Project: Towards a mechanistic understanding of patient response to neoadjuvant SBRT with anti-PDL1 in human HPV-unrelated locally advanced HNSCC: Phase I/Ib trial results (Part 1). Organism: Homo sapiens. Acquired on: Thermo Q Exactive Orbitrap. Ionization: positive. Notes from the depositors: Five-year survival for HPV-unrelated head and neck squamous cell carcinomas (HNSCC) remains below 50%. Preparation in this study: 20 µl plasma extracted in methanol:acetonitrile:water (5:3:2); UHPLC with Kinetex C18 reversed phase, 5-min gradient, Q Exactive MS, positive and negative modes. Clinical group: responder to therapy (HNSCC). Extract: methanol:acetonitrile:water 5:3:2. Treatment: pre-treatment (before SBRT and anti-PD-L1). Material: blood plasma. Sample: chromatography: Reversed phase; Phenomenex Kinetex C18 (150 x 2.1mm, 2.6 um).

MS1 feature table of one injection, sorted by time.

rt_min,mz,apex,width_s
1.73,196.126,7.9e4,6
1.73,660.081,7.7e4,5
1.73,123.081,7.4e4,5
1.73,367.150,7.3e4,2
1.73,268.979,7.2e4,9
1.73,299.105,6.9e4,5
1.73,611.185,4.7e4,3
1.73,73.399,4.3e4,2
1.74,135.102,2.8e5,2
1.74,154.990,2.3e5,7
1.74,349.018,2.2e5,6
1.74,434.169,1.8e5,5
1.74,390.112,1.7e5,14
1.74,307.113,1.6e5,7
1.74,337.062,1.6e5,6
1.74,158.037,1.5e5,7
1.74,367.991,1.5e5,7
1.74,125.082,1.3e5,6
1.74,314.180,1.1e5,1
1.74,127.075,9.9e4,8
1.74,233.138,9.6e4,8
1.74,378.041,9.6e4,6
1.74,167.998,8.7e4,7
1.74,99.081,8.7e4,4
1.74,536.164,6.9e4,5
1.74,164.067,6.2e4,2
1.74,185.117,5.2e4,2
1.74,147.076,2.5e5,8
1.74,219.122,2.3e5,7
1.74,199.069,2.3e5,5
1.74,293.234,2.1e5,2
1.74,151.035,1.9e5,4
1.74,263.139,1.7e5,1
1.74,223.988,1.6e5,6
1.74,329.029,1.5e5,4
1.74,327.201,1.4e5,2
1.74,287.149,1.3e5,4
1.74,143.107,1.2e5,3
1.74,236.149,1.1e5,6
1.74,347.123,1.1e5,3
1.74,168.065,1.1e5,4
1.74,171.076,1.1e5,5
1.74,167.107,1.0e5,4
1.74,128.107,1.0e5,5
1.74,158.096,1.0e5,1
1.74,137.065,8.8e4,8
1.74,369.025,8.8e4,7
1.74,160.097,7.7e4,2
1.74,169.086,7.6e4,6
1.74,109.522,7.4e4,6
1.74,209.138,7.1e4,1
1.74,383.982,6.3e4,2
1.74,208.039,6.3e4,5
1.74,148.088,6.2e4,7
1.74,139.086,6.1e4,4
1.74,254.102,6.1e4,2
1.74,674.075,5.7e4,6
1.74,95.044,5.7e4,5
1.74,83.081,5.6e4,2
1.75,80.050,1.5e5,4
1.75,153.127,1.3e5,2
1.75,124.087,1.2e5,7
1.75,266.139,1.2e5,1
1.75,432.186,1.1e5,1
1.75,151.075,8.1e4,6
1.75,125.096,7.0e4,8
1.75,130.159,2.3e5,3
1.75,142.050,8.1e4,6
1.75,116.053,8.0e4,5
1.75,211.133,5.6e4,5
1.76,280.154,2.1e5,1
1.76,81.521,1.4e5,7
1.76,476.306,1.3e5,1
1.76,190.050,7.8e4,1
1.76,97.992,6.9e4,2
1.77,301.117,1.7e5,3
1.77,295.927,1.5e5,2
1.77,829.696,1.7e5,2
1.77,722.244,1.3e5,2
1.78,260.185,2.6e5,1
1.78,721.338,2.3e5,2
1.78,794.469,1.4e5,1
1.79,737.729,1.9e5,2
1.79,171.138,1.3e5,2
1.79,756.591,2.1e5,3
1.80,366.139,1.4e5,1
1.81,803.334,2.6e5,2
1.81,205.122,1.7e5,3
1.81,381.154,1.8e5,2
1.81,219.101,1.5e5,2
1.81,185.165,1.3e5,2
1.81,959.654,1.2e5,2
1.82,240.180,2.4e5,2
1.83,966.715,1.6e5,3
1.83,155.107,1.5e5,3
1.83,159.117,1.5e5,3
1.83,435.126,1.4e5,2
1.83,337.062,1.2e5,5
1.83,361.139,1.2e5,1
1.83,187.096,1.2e5,5
